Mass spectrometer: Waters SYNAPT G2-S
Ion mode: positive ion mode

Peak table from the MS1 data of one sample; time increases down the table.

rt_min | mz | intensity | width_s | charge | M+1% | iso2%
11.52 | 363.250 | 2.1e2 | 36 | - | - | -
11.52 | 277.180 | 1.9e2 | 34 | - | - | -
11.52 | 206.190 | 1.9e2 | 87 | - | - | -
11.52 | 190.159 | 1.5e2 | 71 | - | - | -
11.57 | 136.112 | 8.9e2 | 201 | - | - | -
11.57 | 367.151 | 6.0e2 | 23 | - | - | -
11.57 | 235.130 | 4.3e2 | 39 | - | - | -
11.57 | 455.314 | 3.1e2 | 21 | - | - | -
11.57 | 309.166 | 2.7e2 | 86 | - | - | -
11.57 | 177.139 | 1.4e2 | 23 | - | - | -
11.65 | 661.462 | 2.2e3 | 15 | 1 | 41 | -
11.65 | 687.477 | 1.0e3 | 36 | - | - | -
11.65 | 640.442 | 6.6e2 | 23 | - | - | -
11.65 | 123.100 | 2.3e2 | 55 | - | - | -
11.65 | 104.069 | 1.8e2 | 36 | - | - | -
11.65 | 220.144 | 1.5e2 | 28 | - | - | -
11.71 | 425.133 | 5.8e2 | 28 | 1 | 27 | -
11.71 | 251.125 | 4.6e2 | 47 | - | - | -
11.71 | 550.624 | 3.1e2 | 39 | - | - | -
11.71 | 375.218 | 2.4e2 | 44 | - | - | -
11.71 | 831.739 | 1.9e2 | 31 | - | - | -
11.71 | 302.165 | 1.6e2 | 68 | - | - | -
11.71 | 272.150 | 1.5e2 | 23 | - | - | -
11.71 | 183.094 | 1.3e2 | 23 | - | - | -
11.77 | 373.120 | 4.6e2 | 23 | - | - | -
11.77 | 493.120 | 3.1e2 | 23 | - | - | -
11.77 | 287.146 | 3.0e2 | 107 | - | - | -
11.77 | 148.112 | 2.2e2 | 55 | - | - | -
11.77 | 331.225 | 2.0e2 | 75 | - | - | -
11.77 | 158.154 | 1.9e2 | 31 | - | - | -
11.77 | 731.578 | 1.6e2 | 19 | - | - | -
11.77 | 232.168 | 1.4e2 | 36 | - | - | -
11.77 | 338.236 | 1.2e2 | 24 | - | - | -
11.84 | 137.107 | 6.9e2 | 190 | - | - | -
11.84 | 190.134 | 2.8e2 | 67 | - | - | -
11.84 | 457.346 | 2.5e2 | 110 | - | - | -
11.84 | 225.111 | 1.9e2 | 70 | - | - | -
11.84 | 243.157 | 1.6e2 | 47 | - | - | -
11.84 | 177.102 | 1.2e2 | 28 | - | - | -
11.90 | 469.324 | 1.2e3 | 19 | - | - | -
11.90 | 192.175 | 2.7e2 | 162 | - | - | -
11.90 | 130.159 | 2.3e2 | 90 | - | - | -
11.90 | 220.106 | 2.2e2 | 44 | - | - | -
11.90 | 252.876 | 1.9e2 | 60 | - | - | -
11.90 | 141.103 | 1.4e2 | 83 | - | - | -
11.98 | 178.134 | 3.0e2 | 107 | - | - | -
11.98 | 299.110 | 2.9e2 | 107 | - | - | -
11.98 | 669.963 | 2.5e2 | 20 | - | - | -
11.98 | 308.206 | 2.5e2 | 94 | - | - | -
11.98 | 311.217 | 1.5e2 | 52 | - | - | -
11.98 | 180.081 | 1.4e2 | 44 | - | - | -
12.03 | 187.126 | 9.0e2 | 130 | - | - | -
12.03 | 325.268 | 2.5e2 | 24 | - | - | -
12.03 | 303.141 | 1.9e2 | 47 | - | - | -
12.03 | 329.223 | 1.8e2 | 39 | - | - | -
12.03 | 258.135 | 1.8e2 | 36 | - | - | -
12.11 | 111.092 | 6.5e2 | 224 | - | - | -
12.11 | 193.133 | 4.6e2 | 36 | - | - | -
12.11 | 191.103 | 3.9e2 | 59 | - | - | -
12.11 | 399.308 | 3.0e2 | 36 | - | - | -
12.11 | 135.092 | 2.7e2 | 98 | - | - | -
12.11 | 272.156 | 2.4e2 | 44 | - | - | -
12.11 | 429.320 | 2.2e2 | 36 | - | - | -
12.11 | 280.193 | 2.1e2 | 44 | - | - | -
12.11 | 223.093 | 1.4e2 | 47 | - | - | -
12.11 | 389.250 | 1.3e2 | 32 | - | - | -
12.11 | 271.166 | 1.2e2 | 16 | - | - | -
12.17 | 355.152 | 4.3e2 | 23 | - | - | -
12.17 | 207.098 | 3.6e2 | 55 | - | - | -
12.17 | 336.126 | 3.1e2 | 91 | - | - | -
12.17 | 166.109 | 2.5e2 | 125 | - | - | -
12.17 | 106.951 | 2.2e2 | 28 | - | - | -
12.17 | 179.118 | 2.0e2 | 60 | - | - | -
12.22 | 233.078 | 5.8e2 | 309 | - | - | -
12.22 | 355.286 | 3.8e2 | 32 | - | - | -
12.22 | 831.730 | 2.5e2 | 83 | - | - | -
12.22 | 368.419 | 2.4e2 | 47 | - | - | -
12.22 | 217.082 | 2.1e2 | 31 | - | - | -
12.22 | 164.107 | 2.1e2 | 67 | - | - | -
12.22 | 259.094 | 1.6e2 | 52 | - | - | -
12.22 | 249.182 | 1.3e2 | 15 | - | - | -
12.22 | 218.140 | 1.3e2 | 31 | - | - | -
12.30 | 703.540 | 2.5e2 | 79 | - | - | -
12.30 | 237.108 | 2.5e2 | 102 | - | - | -
12.30 | 194.126 | 2.2e2 | 28 | - | - | -
12.30 | 258.140 | 2.0e2 | 28 | - | - | -
12.30 | 245.077 | 1.5e2 | 32 | - | - | -
12.30 | 524.363 | 1.2e2 | 34 | - | - | -
12.36 | 421.227 | 4.5e2 | 28 | - | - | -
12.36 | 175.084 | 2.3e2 | 60 | - | - | -
12.36 | 269.210 | 1.9e2 | 39 | - | - | -
12.36 | 200.184 | 1.4e2 | 52 | - | - | -
12.44 | 149.108 | 4.1e2 | 68 | - | - | -
12.44 | 373.218 | 4.0e2 | 52 | - | - | -
12.44 | 178.159 | 3.7e2 | 24 | - | - | -
12.44 | 271.113 | 2.3e2 | 44 | - | - | -
12.44 | 277.141 | 2.3e2 | 55 | - | - | -
12.44 | 244.121 | 2.3e2 | 75 | - | - | -
12.44 | 206.190 | 1.7e2 | 40 | - | - | -
12.44 | 321.165 | 1.4e2 | 52 | - | - | -
12.44 | 121.076 | 1.2e2 | 52 | - | - | -
12.49 | 355.281 | 7.0e2 | 83 | - | - | -
12.49 | 291.156 | 3.2e2 | 55 | - | - | -
12.49 | 336.131 | 2.8e2 | 59 | - | - | -
12.49 | 252.194 | 2.1e2 | 39 | - | - | -
12.49 | 338.342 | 2.0e2 | 44 | - | - | -
12.49 | 289.175 | 2.0e2 | 40 | - | - | -
12.49 | 113.072 | 1.6e2 | 36 | - | - | -
12.49 | 270.977 | 1.6e2 | 23 | - | - | -
12.49 | 206.129 | 1.4e2 | 52 | - | - | -
12.49 | 194.131 | 1.3e2 | 28 | - | - | -
12.57 | 577.516 | 9.0e2 | 106 | 1 | 47 | -
12.57 | 603.532 | 8.7e2 | 104 | - | - | -
12.57 | 158.096 | 8.5e2 | 241 | - | - | -
12.57 | 175.133 | 3.6e2 | 70 | - | - | -
12.57 | 317.120 | 3.5e2 | 153 | - | - | -
12.57 | 220.111 | 2.6e2 | 32 | - | - | -
12.57 | 329.159 | 2.4e2 | 39 | - | - | -
12.57 | 161.108 | 2.3e2 | 47 | - | - | -
12.57 | 263.161 | 1.9e2 | 47 | - | - | -
12.57 | 162.128 | 1.7e2 | 52 | - | - | -
12.57 | 155.119 | 1.2e2 | 39 | - | - | -
12.63 | 215.089 | 7.1e2 | 60 | - | - | -
12.63 | 293.208 | 3.6e2 | 99 | - | - | -
12.63 | 250.182 | 3.4e2 | 31 | - | - | -
12.63 | 191.130 | 3.0e2 | 55 | - | - | -
12.63 | 343.172 | 2.7e2 | 110 | - | - | -
12.63 | 277.104 | 2.6e2 | 63 | - | - | -
12.63 | 302.164 | 2.3e2 | 34 | - | - | -
12.63 | 757.700 | 2.2e2 | 107 | - | - | -
12.63 | 221.151 | 2.2e2 | 39 | - | - | -
12.63 | 483.181 | 2.0e2 | 15 | - | - | -
12.63 | 319.224 | 1.9e2 | 28 | - | - | -
12.63 | 188.119 | 1.9e2 | 47 | - | - | -
12.63 | 399.251 | 1.8e2 | 39 | - | - | -
12.63 | 771.614 | 1.8e2 | 28 | - | - | -
12.63 | 375.251 | 1.7e2 | 60 | - | - | -
12.63 | 259.166 | 1.5e2 | 32 | - | - | -
12.63 | 177.103 | 1.4e2 | 16 | - | - | -
12.68 | 684.200 | 1.9e3 | 20 | 1 | 68 | 44
12.68 | 467.203 | 1.2e3 | 23 | 1 | 36 | -
12.68 | 687.199 | 6.4e2 | 11 | - | - | -
12.68 | 261.146 | 5.1e2 | 52 | - | - | -
12.68 | 216.128 | 4.9e2 | 169 | - | - | -
12.68 | 180.102 | 3.5e2 | 44 | - | - | -
12.68 | 825.772 | 3.5e2 | 59 | - | - | -
12.68 | 689.152 | 3.1e2 | 16 | - | - | -
12.68 | 279.156 | 2.7e2 | 118 | - | - | -
12.68 | 235.167 | 2.7e2 | 44 | - | - | -
12.68 | 601.517 | 2.6e2 | 55 | - | - | -
12.68 | 265.178 | 2.6e2 | 44 | - | - | -
12.68 | 327.251 | 2.3e2 | 86 | - | - | -
12.68 | 251.127 | 2.1e2 | 20 | - | - | -
12.68 | 675.514 | 1.9e2 | 36 | - | - | -
12.68 | 717.551 | 1.5e2 | 36 | - | - | -
12.68 | 605.539 | 1.3e2 | 36 | - | - | -
12.68 | 144.101 | 1.1e2 | 20 | - | - | -
12.76 | 414.265 | 5.1e2 | 32 | - | - | -
12.76 | 830.716 | 4.6e2 | 50 | - | - | -
12.76 | 164.119 | 4.1e2 | 44 | - | - | -
12.76 | 313.162 | 3.5e2 | 47 | - | - | -
12.76 | 114.091 | 3.2e2 | 31 | - | - | -
12.76 | 139.123 | 2.8e2 | 149 | - | - | -
12.76 | 155.154 | 2.7e2 | 52 | - | - | -
12.76 | 689.532 | 2.6e2 | 55 | - | - | -
12.76 | 295.186 | 1.8e2 | 55 | - | - | -
12.76 | 661.467 | 1.8e2 | 28 | - | - | -
12.76 | 294.175 | 1.5e2 | 31 | - | - | -
12.76 | 339.177 | 1.2e2 | 47 | - | - | -
12.82 | 239.087 | 5.0e2 | 55 | - | - | -
12.82 | 311.218 | 1.8e2 | 44 | - | - | -
12.82 | 126.066 | 1.6e2 | 44 | - | - | -
12.90 | 171.150 | 9.8e2 | 36 | 1 | 19 | -
12.90 | 354.284 | 5.1e2 | 94 | - | - | -
12.90 | 245.135 | 4.6e2 | 55 | - | - | -
12.90 | 229.105 | 3.3e2 | 174 | - | - | -
12.90 | 241.106 | 2.7e2 | 28 | - | - | -
12.90 | 120.081 | 2.6e2 | 118 | - | - | -
12.90 | 263.198 | 2.1e2 | 52 | - | - | -
12.90 | 307.151 | 2.1e2 | 71 | - | - | -
12.90 | 787.594 | 1.9e2 | 16 | - | - | -
12.95 | 663.450 | 1.9e3 | 13 | - | - | -
12.95 | 745.592 | 5.8e2 | 20 | 1 | 58 | -
12.95 | 153.113 | 2.9e2 | 28 | - | - | -
12.95 | 329.197 | 2.8e2 | 52 | - | - | -
12.95 | 257.098 | 2.5e2 | 50 | - | - | -
12.95 | 165.138 | 2.3e2 | 75 | - | - | -
12.95 | 151.098 | 2.0e2 | 114 | - | - | -
12.95 | 189.050 | 1.8e2 | 52 | - | - | -
13.03 | 123.092 | 1.2e3 | 254 | - | - | -
13.03 | 771.609 | 7.0e2 | 23 | 1 | 50 | -
13.03 | 830.736 | 4.3e2 | 47 | - | - | -
13.03 | 259.151 | 4.0e2 | 44 | - | - | -
13.03 | 604.537 | 3.9e2 | 28 | - | - | -
13.03 | 299.107 | 3.5e2 | 39 | - | - | -
13.03 | 349.180 | 2.7e2 | 52 | - | - | -
13.03 | 797.624 | 2.5e2 | 36 | - | - | -
13.03 | 845.707 | 2.2e2 | 31 | - | - | -
13.03 | 313.211 | 1.8e2 | 31 | - | - | -
13.09 | 295.151 | 2.5e2 | 20 | - | - | -
